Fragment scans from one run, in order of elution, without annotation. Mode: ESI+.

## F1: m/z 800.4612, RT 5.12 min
strong (>30%): 89.058 133.083 177.108
medium (5-30%): 87.042 102.065 113.058 124.078 131.067 134.086 144.073 146.092 155.097 175.094 178.113 199.124 221.135 265.158
weak (<5%): 229.139

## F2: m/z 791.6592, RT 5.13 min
strong (>30%): 89.058 133.083 177.109
medium (5-30%): 87.043 102.065 111.043 113.057 124.078 131.068 134.088 137.057 144.075 146.093 155.068 175.094 199.128 221.133 229.139

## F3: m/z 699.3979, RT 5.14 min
strong (>30%): 89.058 133.083 177.109
medium (5-30%): 73.027 87.042 91.045 95.048 99.043 102.066 113.057 124.079 131.068 134.086 137.057 146.092 155.096 166.089 221.133

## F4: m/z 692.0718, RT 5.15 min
strong (>30%): 89.057 133.083
medium (5-30%): 73.028 87.043 99.043 102.065 113.057 124.078 131.066 134.088 137.059 144.075 146.091 155.097 175.091 177.108 199.121 221.135

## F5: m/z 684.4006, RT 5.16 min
strong (>30%): 87.043 89.058 133.083 177.109
medium (5-30%): 73.026 99.042 102.066 113.056 124.078 131.066 134.086 137.058 146.091 155.097 175.095 195.116 221.134 525.278

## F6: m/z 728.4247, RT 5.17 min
strong (>30%): 89.058 133.083 177.109
medium (5-30%): 73.027 87.042 102.065 113.057 124.079 131.068 134.087 137.057 144.074 146.091 155.069 155.097 166.087 175.094 221.134

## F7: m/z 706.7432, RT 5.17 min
strong (>30%): 89.058 133.084 177.109
medium (5-30%): 80.053 87.042 95.046 102.065 124.078 131.067 137.057 146.090 155.096 199.123 221.136
weak (<5%): 91.046 113.058 117.091 166.091

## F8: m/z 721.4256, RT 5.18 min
strong (>30%): 89.058 133.083 177.109
medium (5-30%): 73.027 80.053 87.042 91.045 102.066 113.057 124.078 131.067 134.086 137.057 144.074 146.092 155.098 175.094 221.136

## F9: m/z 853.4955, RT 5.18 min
strong (>30%): 89.058 133.083 177.109
medium (5-30%): 87.043 91.045 113.058 124.079 129.101 131.067 134.086 137.056 144.076 155.068 155.096 175.094 199.126 221.135 229.141

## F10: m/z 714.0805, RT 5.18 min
strong (>30%): 89.058 133.084 177.109
medium (5-30%): 80.053 87.043 91.046 102.065 113.057 124.078 137.057 144.074 146.091 155.068 157.083 166.087 175.092 221.134
weak (<5%): 73.027

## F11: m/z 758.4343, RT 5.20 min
strong (>30%): 89.058 133.083 177.109
medium (5-30%): 73.026 87.042 102.065 113.057 117.089 124.078 131.068 134.087 137.058 144.075 146.092 155.096 166.087 175.093 221.135

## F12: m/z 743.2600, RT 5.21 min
strong (>30%): 89.058 133.083 177.109
medium (5-30%): 73.028 87.043 102.066 113.058 124.079 131.068 134.087 137.057 144.075 155.097 221.135
weak (<5%): 80.054 111.043 146.090 175.093

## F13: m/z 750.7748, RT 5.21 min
strong (>30%): 89.058 133.084 177.109
medium (5-30%): 80.053 87.043 102.066 113.058 124.078 131.068 137.057 144.076 146.090 155.096 175.096 221.135 265.160
weak (<5%): 134.086 166.089

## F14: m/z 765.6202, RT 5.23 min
strong (>30%): 89.058 133.084 177.109
medium (5-30%): 73.028 80.052 87.042 102.066 113.058 124.079 131.067 134.088 146.092 155.097 175.092 221.135
weak (<5%): 137.058 155.069 157.084

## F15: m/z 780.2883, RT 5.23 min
strong (>30%): 89.058 133.084 177.109
medium (5-30%): 73.027 80.052 87.042 102.066 124.078 131.068 134.087 144.074 146.092 155.096 166.088 175.094 221.135
weak (<5%): 113.058 137.057

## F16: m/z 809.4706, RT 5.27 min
strong (>30%): 89.058 133.084 177.109
medium (5-30%): 87.043 102.065 113.058 117.090 120.080 124.078 131.067 134.087 144.074 146.092 155.096 166.089 175.092 221.135 265.163

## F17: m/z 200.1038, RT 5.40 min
strong (>30%): 109.050 200.104
medium (5-30%): 106.063 107.072 108.043 185.080 198.089
weak (<5%): 128.948

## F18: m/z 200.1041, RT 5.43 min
strong (>30%): 109.050
medium (5-30%): 106.063 107.072 108.043 110.053 185.081 198.088 200.104

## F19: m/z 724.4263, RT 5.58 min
strong (>30%): 133.084 177.110 195.135 281.171
medium (5-30%): 87.042 89.058 151.147 171.136 175.093 196.140 199.095 243.117 282.175 283.170 287.143 325.195 393.198 437.231

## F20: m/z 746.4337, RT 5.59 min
strong (>30%): 89.058 133.084 195.135 281.170
medium (5-30%): 111.042 131.068 139.073 155.070 177.111 196.140 221.139 239.144 282.173 287.144 305.153 325.194 326.197 331.167

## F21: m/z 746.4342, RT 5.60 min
strong (>30%): 89.059 133.084 177.109 195.135 281.170
medium (5-30%): 87.042 111.043 131.070 171.133 196.139 239.148 283.169 287.142 325.198 393.201 481.250 525.271 743.888

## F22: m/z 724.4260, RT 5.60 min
strong (>30%): 89.058 133.083 195.135 281.169
medium (5-30%): 87.044 111.042 131.069 134.086 151.147 155.068 171.136 177.110 196.137 239.147 243.121 325.195 331.172 393.202

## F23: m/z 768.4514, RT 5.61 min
strong (>30%): 89.058 133.084 177.109 195.135 281.172
medium (5-30%): 131.069 139.074 149.130 171.133 196.139 261.127 282.174 287.147 295.223 325.195 331.170 419.220 481.257

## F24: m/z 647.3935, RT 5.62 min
strong (>30%): 89.059 133.084 171.136
medium (5-30%): 95.049 109.098 113.059 172.137 177.110 195.135 199.096 221.136 287.145 295.221 375.190 393.199 437.232 481.250 525.277

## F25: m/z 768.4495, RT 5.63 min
strong (>30%): 89.058 133.084 177.110 195.136 281.171
medium (5-30%): 87.044 139.073 155.069 171.135 175.095 196.138 221.134 243.117 287.146 325.198 393.207 481.252 525.285

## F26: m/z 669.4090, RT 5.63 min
strong (>30%): 89.059 133.083 171.136
medium (5-30%): 87.041 134.087 172.138 177.109 195.121 217.104 221.135 239.149 321.235 325.200 327.196 331.168 349.177 437.228 481.254

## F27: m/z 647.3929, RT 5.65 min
strong (>30%): 133.084 171.136
medium (5-30%): 87.042 89.058 127.112 139.073 172.139 177.109 195.134 287.149 323.255 331.168 349.174 393.210 437.228 481.254 525.275
weak (<5%): 375.198

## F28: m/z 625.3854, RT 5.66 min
strong (>30%): 171.136 622.017
medium (5-30%): 89.059 133.084 177.110 195.135 281.170 325.194 539.999 623.018
weak (<5%): 139.072 477.980

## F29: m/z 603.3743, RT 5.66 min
strong (>30%): 133.085 171.136
medium (5-30%): 87.043 89.059 127.110 155.068 172.138 177.111 195.136 287.143 437.230
weak (<5%): 131.070 151.146 175.093 199.096 281.174 325.196

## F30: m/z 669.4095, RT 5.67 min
strong (>30%): 171.137
medium (5-30%): 87.042 89.058 99.042 111.044 133.084 172.139 175.095 177.110 195.135 239.147 281.172 283.172 325.200 481.255 525.277
weak (<5%): 287.143 437.225

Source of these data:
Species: Leptospira
MS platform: maXis
Medium: minimal medium (MM)
Extract: 10 mL culture volume extracted
Method: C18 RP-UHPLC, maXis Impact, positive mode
